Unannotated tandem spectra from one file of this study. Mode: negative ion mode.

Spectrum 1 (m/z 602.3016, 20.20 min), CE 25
strong (>30%): 602.3006
medium (5-30%): 257.0797 258.0830 426.1957
weak (<5%): 96.9597 113.0243 175.0244 193.0354 343.1402 427.1975

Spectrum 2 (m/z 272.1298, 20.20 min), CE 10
strong (>30%): 272.1296

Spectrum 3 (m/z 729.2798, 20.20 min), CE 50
strong (>30%): 107.0485 187.0054
medium (5-30%): 79.9556 188.0090
weak (<5%): 80.9634 108.0518 189.0012

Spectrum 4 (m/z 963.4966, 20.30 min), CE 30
strong (>30%): 481.2436
medium (5-30%): 482.2470
weak (<5%): 75.0076 113.0232

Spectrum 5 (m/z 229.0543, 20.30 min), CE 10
strong (>30%): 229.0542
weak (<5%): 149.0972

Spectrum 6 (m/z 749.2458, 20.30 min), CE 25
strong (>30%): 187.0055 539.2487
medium (5-30%): 540.2521 749.2456

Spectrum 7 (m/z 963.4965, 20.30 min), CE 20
strong (>30%): 481.2437
medium (5-30%): 482.2470

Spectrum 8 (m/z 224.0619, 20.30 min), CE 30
strong (>30%): 96.9599
medium (5-30%): 224.0617
weak (<5%): 126.9048

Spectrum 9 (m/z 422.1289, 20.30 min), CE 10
strong (>30%): 422.1282

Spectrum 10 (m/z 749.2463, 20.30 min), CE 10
strong (>30%): 749.2454
medium (5-30%): 187.0060 539.2495
weak (<5%): 188.0090 462.1766 540.2527 669.1504

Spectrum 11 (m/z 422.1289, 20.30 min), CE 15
strong (>30%): 422.1282
weak (<5%): 113.0243 242.9971 244.0049 342.1712

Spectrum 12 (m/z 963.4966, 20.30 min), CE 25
strong (>30%): 481.2436
medium (5-30%): 482.2469

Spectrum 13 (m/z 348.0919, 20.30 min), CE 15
strong (>30%): 348.0915
weak (<5%): 162.0231

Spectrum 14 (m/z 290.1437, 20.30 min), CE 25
strong (>30%): 161.1005
medium (5-30%): 120.0124 231.1004
weak (<5%): 290.1437

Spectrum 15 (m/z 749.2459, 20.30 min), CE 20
strong (>30%): 187.0055 539.2487
medium (5-30%): 540.2522 749.2450
weak (<5%): 462.1757

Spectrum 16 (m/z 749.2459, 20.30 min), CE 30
strong (>30%): 187.0054 539.2487
medium (5-30%): 540.2521

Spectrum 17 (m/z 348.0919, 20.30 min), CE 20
strong (>30%): 348.0915
weak (<5%): 162.0231

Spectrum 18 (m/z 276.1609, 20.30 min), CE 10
strong (>30%): 276.1607
weak (<5%): 276.1295

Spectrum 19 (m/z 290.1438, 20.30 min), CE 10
strong (>30%): 161.1005 290.1434
medium (5-30%): 120.0124
weak (<5%): 203.1111

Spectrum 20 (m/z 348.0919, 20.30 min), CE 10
strong (>30%): 348.0915
weak (<5%): 347.2257 348.1853 348.2206

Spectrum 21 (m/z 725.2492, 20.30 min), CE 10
strong (>30%): 187.0061
medium (5-30%): 188.0097
weak (<5%): 725.2485

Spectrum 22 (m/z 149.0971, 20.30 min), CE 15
strong (>30%): 149.0971
weak (<5%): 148.9530 149.0620

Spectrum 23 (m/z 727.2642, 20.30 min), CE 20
strong (>30%): 187.0056
medium (5-30%): 188.0091

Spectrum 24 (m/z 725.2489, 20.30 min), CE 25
strong (>30%): 187.0056
medium (5-30%): 188.0092

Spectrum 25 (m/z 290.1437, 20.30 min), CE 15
strong (>30%): 161.1005 290.1434
medium (5-30%): 120.0123
weak (<5%): 203.1111

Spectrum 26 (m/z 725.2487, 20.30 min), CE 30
strong (>30%): 187.0055
medium (5-30%): 188.0091
weak (<5%): 107.0486

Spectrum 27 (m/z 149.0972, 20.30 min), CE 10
strong (>30%): 149.0971
weak (<5%): 148.9532

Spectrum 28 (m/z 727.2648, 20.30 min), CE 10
strong (>30%): 187.0061
weak (<5%): 188.0096 727.2647

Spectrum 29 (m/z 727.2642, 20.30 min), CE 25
strong (>30%): 187.0056
medium (5-30%): 188.0091

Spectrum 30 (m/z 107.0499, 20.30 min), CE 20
strong (>30%): 107.0499
weak (<5%): 106.0424

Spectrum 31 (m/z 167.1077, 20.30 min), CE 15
strong (>30%): 167.1077
weak (<5%): 138.9293

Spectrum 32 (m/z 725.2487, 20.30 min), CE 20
strong (>30%): 187.0057
medium (5-30%): 188.0092

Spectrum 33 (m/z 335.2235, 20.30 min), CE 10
strong (>30%): 335.2232
weak (<5%): 335.6495

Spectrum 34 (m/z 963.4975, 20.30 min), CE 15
strong (>30%): 481.2445

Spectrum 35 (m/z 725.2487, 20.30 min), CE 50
strong (>30%): 107.0484 187.0054
medium (5-30%): 79.9556 80.9634 188.0090
weak (<5%): 108.0517 189.0012

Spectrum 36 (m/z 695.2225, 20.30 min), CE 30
strong (>30%): 187.0057
medium (5-30%): 188.0092
weak (<5%): 107.0487 113.0229 189.0014

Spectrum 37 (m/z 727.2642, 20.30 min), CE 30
strong (>30%): 187.0055
weak (<5%): 107.0486 188.0090

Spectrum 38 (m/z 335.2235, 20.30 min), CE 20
strong (>30%): 335.2232
weak (<5%): 335.6493

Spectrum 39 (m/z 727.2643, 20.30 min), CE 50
strong (>30%): 107.0485 187.0054
medium (5-30%): 79.9556 188.0090
weak (<5%): 80.9634 108.0518

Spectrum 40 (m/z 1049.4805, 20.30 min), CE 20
strong (>30%): 507.2067 541.2638
medium (5-30%): 187.0049 351.0549 508.2105 542.2671
weak (<5%): 113.0218 175.0222 193.0330 529.1876

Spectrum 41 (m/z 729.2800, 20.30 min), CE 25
strong (>30%): 187.0056
medium (5-30%): 188.0091
weak (<5%): 107.0486 189.0014

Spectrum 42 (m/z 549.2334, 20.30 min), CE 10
strong (>30%): 549.2328
weak (<5%): 481.2444

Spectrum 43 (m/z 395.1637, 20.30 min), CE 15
strong (>30%): 395.1635
medium (5-30%): 113.0242 329.1761
weak (<5%): 85.0290 175.0247 193.0354 293.1391 315.1610 327.1449 333.1701

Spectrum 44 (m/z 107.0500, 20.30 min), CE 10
strong (>30%): 107.0500

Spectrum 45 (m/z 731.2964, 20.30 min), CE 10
strong (>30%): 187.0062 188.0098 189.0020 190.0054
weak (<5%): 191.0077

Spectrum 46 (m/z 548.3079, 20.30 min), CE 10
strong (>30%): 548.3074
weak (<5%): 175.0242 187.0065

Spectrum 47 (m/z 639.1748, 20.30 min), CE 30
strong (>30%): 116.9271
medium (5-30%): 96.9586 117.9272 184.9533 187.0057 256.9384 575.1582 593.1658 603.1526 639.1744

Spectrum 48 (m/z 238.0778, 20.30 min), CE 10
strong (>30%): 238.0777
weak (<5%): 237.8718 238.1539

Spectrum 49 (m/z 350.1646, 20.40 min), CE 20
strong (>30%): 350.1642

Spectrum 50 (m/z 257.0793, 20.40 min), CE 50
strong (>30%): 189.0916
medium (5-30%): 145.1017 177.0552 187.0760 190.0945 227.0686
weak (<5%): 143.0860 229.0843

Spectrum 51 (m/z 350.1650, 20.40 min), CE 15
strong (>30%): 350.1645
weak (<5%): 229.0619 230.0655

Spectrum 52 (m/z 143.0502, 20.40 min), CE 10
strong (>30%): 143.0502

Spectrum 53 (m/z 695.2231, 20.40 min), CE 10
strong (>30%): 187.0062
weak (<5%): 188.0097

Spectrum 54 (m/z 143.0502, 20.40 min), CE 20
strong (>30%): 143.0502

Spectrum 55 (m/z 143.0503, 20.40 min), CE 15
strong (>30%): 143.0502

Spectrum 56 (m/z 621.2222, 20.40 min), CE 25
strong (>30%): 187.0058
medium (5-30%): 188.0094
weak (<5%): 107.0487 113.0230 175.0235

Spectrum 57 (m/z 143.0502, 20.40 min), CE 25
strong (>30%): 143.0502

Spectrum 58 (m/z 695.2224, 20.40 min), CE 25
strong (>30%): 187.0056
medium (5-30%): 188.0092
weak (<5%): 189.0015

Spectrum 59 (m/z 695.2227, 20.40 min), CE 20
strong (>30%): 187.0057
medium (5-30%): 188.0093

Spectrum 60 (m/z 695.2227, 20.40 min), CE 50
strong (>30%): 107.0486 187.0055
medium (5-30%): 79.9557 80.9636 188.0092
weak (<5%): 75.0071 85.0278 108.0520 113.0229 189.0014

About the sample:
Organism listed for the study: Homo sapiens
Dataset: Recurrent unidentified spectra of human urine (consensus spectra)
